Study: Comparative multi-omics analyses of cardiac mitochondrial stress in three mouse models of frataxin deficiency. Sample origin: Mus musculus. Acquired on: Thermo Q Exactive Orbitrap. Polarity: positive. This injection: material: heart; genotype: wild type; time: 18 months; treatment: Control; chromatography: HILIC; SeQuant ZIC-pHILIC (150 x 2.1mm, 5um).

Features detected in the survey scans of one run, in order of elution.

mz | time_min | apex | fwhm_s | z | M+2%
468.016 | 12.36 | 4.1e4 | 9 | - | -
124.024 | 12.36 | 3.1e4 | 11 | - | -
263.087 | 12.36 | 2.9e4 | 6 | - | -
639.123 | 12.38 | 3.5e5 | 13 | 1 | -
491.032 | 12.38 | 2.7e5 | 11 | 1 | 15
510.027 | 12.38 | 2.3e5 | 12 | 1 | -
389.131 | 12.38 | 2.1e5 | 13 | - | -
615.154 | 12.38 | 2.0e5 | 12 | 1 | -
506.013 | 12.38 | 1.5e5 | 12 | - | -
229.227 | 12.38 | 1.3e5 | 240 | - | -
684.254 | 12.38 | 1.2e5 | 25 | 1 | -
131.162 | 12.38 | 1.0e5 | 387 | - | -
267.171 | 12.38 | 9.4e4 | 387 | - | -
107.007 | 12.38 | 8.9e4 | 13 | - | -
95.006 | 12.38 | 7.6e4 | 11 | - | -
142.123 | 12.38 | 5.2e4 | 387 | - | -
279.093 | 12.38 | 5.1e4 | 21 | - | -
450.005 | 12.38 | 4.1e4 | 12 | - | -
183.061 | 12.38 | 4.1e4 | 40 | - | -
95.004 | 12.38 | 3.2e4 | 12 | - | -
278.086 | 12.38 | 3.1e4 | 9 | - | -
373.321 | 12.38 | 3.1e4 | 27 | - | -
166.053 | 12.38 | 3.0e4 | 13 | - | -
214.099 | 12.40 | 1.6e5 | 31 | - | -
262.068 | 12.40 | 1.1e5 | 10 | - | -
451.021 | 12.40 | 9.7e4 | 23 | 1 | -
136.056 | 12.40 | 7.0e4 | 13 | - | -
225.196 | 12.40 | 3.6e4 | 7 | - | -
348.061 | 12.40 | 3.5e4 | 12 | - | -
157.097 | 12.40 | 3.4e4 | 184 | - | -
329.004 | 12.40 | 3.0e4 | 32 | - | -
338.076 | 12.42 | 8.8e4 | 10 | - | -
672.070 | 12.42 | 6.5e4 | 10 | - | -
255.064 | 12.44 | 1.3e5 | 11 | - | -
668.078 | 12.44 | 6.5e4 | 10 | - | -
227.115 | 12.44 | 6.1e4 | 12 | - | -
286.068 | 12.44 | 4.1e4 | 9 | - | -
196.080 | 12.44 | 3.8e4 | 20 | - | -
444.032 | 12.44 | 3.7e4 | 23 | - | -
243.074 | 12.44 | 3.4e4 | 11 | - | -
625.115 | 12.46 | 2.7e5 | 12 | 1 | -
877.046 | 12.46 | 1.7e5 | 18 | - | -
335.073 | 12.46 | 1.4e5 | 11 | - | -
304.175 | 12.46 | 5.7e4 | 413 | - | -
386.231 | 12.46 | 4.9e4 | 10 | - | -
237.054 | 12.46 | 4.7e4 | 11 | - | -
465.991 | 12.46 | 4.1e4 | 25 | - | -
458.181 | 12.48 | 2.2e5 | 12 | 1 | -
422.036 | 12.48 | 8.6e4 | 11 | - | -
273.147 | 12.48 | 8.4e4 | 16 | - | -
246.109 | 12.48 | 7.0e4 | 17 | - | -
484.275 | 12.48 | 7.0e4 | 14 | - | -
382.100 | 12.48 | 6.6e4 | 16 | - | -
130.122 | 12.48 | 3.3e4 | 18 | - | -
347.149 | 12.50 | 1.3e5 | 15 | - | -
874.095 | 12.50 | 1.1e5 | 10 | - | -
281.099 | 12.50 | 5.4e4 | 30 | - | -
405.008 | 12.50 | 5.3e4 | 14 | - | -
632.147 | 12.50 | 3.9e4 | 9 | - | -
323.108 | 12.52 | 1.7e5 | 10 | - | -
469.049 | 12.52 | 3.7e4 | 7 | - | -
242.642 | 12.54 | 5.0e5 | 14 | 2 | -
164.056 | 12.54 | 1.2e5 | 17 | - | -
630.070 | 12.54 | 7.6e4 | 10 | - | -
136.067 | 12.54 | 5.4e4 | 24 | - | -
776.083 | 12.56 | 2.1e5 | 10 | 1 | -
248.090 | 12.56 | 7.3e4 | 20 | - | -
798.064 | 12.56 | 4.7e4 | 7 | - | -
547.996 | 12.56 | 4.3e4 | 6 | - | -
284.694 | 12.56 | 4.1e4 | 35 | - | -
443.047 | 12.56 | 3.2e4 | 16 | - | -
371.036 | 12.58 | 3.3e5 | 9 | 1 | -
266.088 | 12.58 | 1.1e5 | 36 | - | -
697.101 | 12.58 | 9.0e4 | 6 | - | -
526.013 | 12.58 | 6.6e4 | 11 | - | -
706.065 | 12.58 | 4.3e4 | 7 | - | -
191.066 | 12.60 | 3.5e5 | 9 | - | -
226.038 | 12.60 | 3.1e5 | 7 | - | -
144.065 | 12.60 | 2.8e5 | 10 | - | -
126.055 | 12.60 | 1.5e5 | 34 | - | -
168.065 | 12.60 | 1.5e5 | 9 | - | -
208.027 | 12.60 | 1.0e5 | 7 | - | -
229.083 | 12.60 | 7.1e4 | 11 | - | -
248.020 | 12.60 | 7.1e4 | 6 | - | -
300.983 | 12.60 | 4.1e4 | 22 | - | -
263.028 | 12.60 | 4.0e4 | 26 | - | -
488.003 | 12.60 | 3.9e4 | 15 | - | -
767.893 | 12.60 | 3.8e4 | 7 | - | -
751.087 | 12.60 | 3.4e4 | 12 | - | -
212.109 | 12.60 | 3.0e4 | 42 | - | -
425.036 | 12.60 | 2.9e4 | 15 | - | -
487.116 | 12.62 | 2.2e5 | 10 | 1 | -
221.077 | 12.62 | 9.5e4 | 7 | - | -
134.045 | 12.62 | 8.6e4 | 15 | - | -
221.149 | 12.62 | 8.1e4 | 12 | - | -
248.052 | 12.62 | 6.6e4 | 9 | - | -
567.969 | 12.62 | 6.3e4 | 9 | - | -
136.056 | 12.62 | 6.1e4 | 27 | - | -
213.016 | 12.62 | 5.8e4 | 12 | - | -
231.026 | 12.62 | 5.8e4 | 11 | - | -
666.929 | 12.62 | 5.3e4 | 9 | - | -
745.911 | 12.62 | 4.4e4 | 6 | - | -
253.008 | 12.62 | 4.0e4 | 10 | - | -
178.072 | 12.62 | 3.7e4 | 30 | - | -
401.061 | 12.62 | 3.4e4 | 7 | - | -
140.070 | 12.62 | 3.2e4 | 80 | - | -
212.032 | 12.62 | 3.1e4 | 9 | - | -
308.109 | 12.62 | 3.1e4 | 27 | - | -
195.003 | 12.62 | 3.0e4 | 5 | - | -
146.980 | 12.64 | 3.3e5 | 28 | - | -
447.031 | 12.64 | 8.6e4 | 10 | - | -
371.057 | 12.64 | 7.2e4 | 10 | - | -
150.055 | 12.64 | 4.6e4 | 74 | - | -
330.129 | 12.64 | 3.7e4 | 9 | - | -
248.077 | 12.64 | 3.4e4 | 30 | - | -
292.048 | 12.64 | 3.1e4 | 5 | - | -
138.043 | 12.64 | 3.0e4 | 9 | - | -
416.860 | 12.66 | 5.5e5 | 14 | 1 | -
300.084 | 12.66 | 3.6e5 | 9 | 1 | -
433.886 | 12.66 | 2.8e5 | 15 | - | -
336.894 | 12.66 | 2.4e5 | 16 | - | -
438.842 | 12.66 | 2.2e5 | 35 | - | -
202.107 | 12.66 | 1.5e5 | 10 | - | -
196.961 | 12.66 | 1.4e5 | 11 | - | -
353.920 | 12.66 | 9.6e4 | 16 | - | -
270.064 | 12.66 | 7.1e4 | 11 | - | -
123.044 | 12.66 | 6.2e4 | 10 | - | -
97.028 | 12.66 | 5.9e4 | 9 | - | -
136.057 | 12.66 | 5.8e4 | 21 | - | -
294.937 | 12.66 | 5.1e4 | 11 | - | -
266.159 | 12.66 | 4.8e4 | 24 | - | -
392.914 | 12.66 | 4.3e4 | 9 | - | -
507.918 | 12.66 | 4.3e4 | 11 | - | -
409.941 | 12.66 | 4.1e4 | 10 | - | -
256.927 | 12.66 | 3.8e4 | 7 | - | -
140.011 | 12.68 | 4.4e5 | 12 | - | -
116.011 | 12.68 | 3.7e5 | 11 | - | -
98.984 | 12.68 | 2.9e5 | 21 | - | -
239.139 | 12.68 | 2.5e5 | 189 | 1 | -
112.050 | 12.68 | 2.4e5 | 16 | - | -
400.900 | 12.68 | 1.1e5 | 11 | - | -
346.040 | 12.68 | 9.0e4 | 17 | - | -
584.088 | 12.68 | 6.7e4 | 10 | - | -
424.101 | 12.68 | 5.3e4 | 12 | - | -
600.894 | 12.68 | 3.7e4 | 19 | - | -
531.863 | 12.68 | 3.4e4 | 19 | - | -
333.086 | 12.68 | 3.2e4 | 31 | - | -
218.943 | 12.68 | 3.1e4 | 32 | - | -
221.021 | 12.68 | 3.0e4 | 7 | - | -
180.086 | 12.70 | 2.6e5 | 11 | - | -
146.027 | 12.70 | 2.3e5 | 12 | - | -
359.013 | 12.70 | 6.0e4 | 14 | - | -
120.966 | 12.70 | 4.0e4 | 12 | - | -
256.165 | 12.70 | 3.1e4 | 29 | - | -
480.936 | 12.72 | 1.4e5 | 15 | - | -
199.107 | 12.72 | 3.6e4 | 104 | - | -
248.031 | 12.72 | 3.2e4 | 24 | - | -
145.049 | 12.75 | 1.6e5 | 12 | - | -
382.959 | 12.75 | 1.4e5 | 11 | - | -
688.066 | 12.75 | 1.2e5 | 25 | 1 | -
497.962 | 12.75 | 7.6e4 | 23 | - | -
399.985 | 12.75 | 7.2e4 | 19 | - | -
710.048 | 12.75 | 5.5e4 | 20 | - | -
366.999 | 12.75 | 4.0e4 | 16 | - | -
341.003 | 12.75 | 3.3e4 | 12 | - | -
400.970 | 12.75 | 3.2e4 | 19 | - | -
414.896 | 12.75 | 3.1e4 | 17 | - | -
260.053 | 12.77 | 5.6e5 | 14 | 1 | -
263.052 | 12.77 | 2.4e5 | 11 | - | -
242.042 | 12.77 | 2.4e5 | 11 | - | -
224.031 | 12.77 | 2.2e5 | 11 | - | -
262.139 | 12.77 | 2.1e5 | 11 | 1 | -
166.050 | 12.77 | 1.2e5 | 56 | - | -
305.000 | 12.77 | 9.0e4 | 23 | - | -
265.008 | 12.77 | 6.9e4 | 10 | - | -
81.033 | 12.77 | 5.2e4 | 12 | - | -
302.993 | 12.77 | 4.5e4 | 12 | - | -
186.185 | 12.77 | 3.6e4 | 388 | - | -
145.985 | 12.77 | 3.2e4 | 31 | - | -
225.015 | 12.79 | 5.1e5 | 16 | 1 | -
485.045 | 12.79 | 8.3e4 | 9 | - | -
212.105 | 12.79 | 7.6e4 | 13 | - | -
320.019 | 12.79 | 6.2e4 | 11 | - | -
167.081 | 12.79 | 4.5e4 | 386 | - | -
139.086 | 12.79 | 4.2e4 | 338 | - | -
436.138 | 12.79 | 4.2e4 | 25 | - | -
402.055 | 12.79 | 3.6e4 | 22 | - | -
228.123 | 12.79 | 3.5e4 | 91 | - | -
285.034 | 12.79 | 3.2e4 | 10 | - | -
269.116 | 12.79 | 3.2e4 | 10 | - | -
165.076 | 12.79 | 3.1e4 | 6 | - | -
291.129 | 12.81 | 3.5e5 | 10 | 1 | -
503.056 | 12.81 | 1.6e5 | 11 | 1 | -
545.012 | 12.81 | 9.6e4 | 15 | - | -
206.066 | 12.81 | 8.9e4 | 12 | - | -
290.145 | 12.81 | 7.8e4 | 13 | - | -
404.941 | 12.81 | 5.6e4 | 16 | - | -
324.975 | 12.81 | 4.3e4 | 11 | - | -
145.097 | 12.81 | 3.8e4 | 52 | - | -
263.087 | 12.81 | 3.3e4 | 11 | - | -
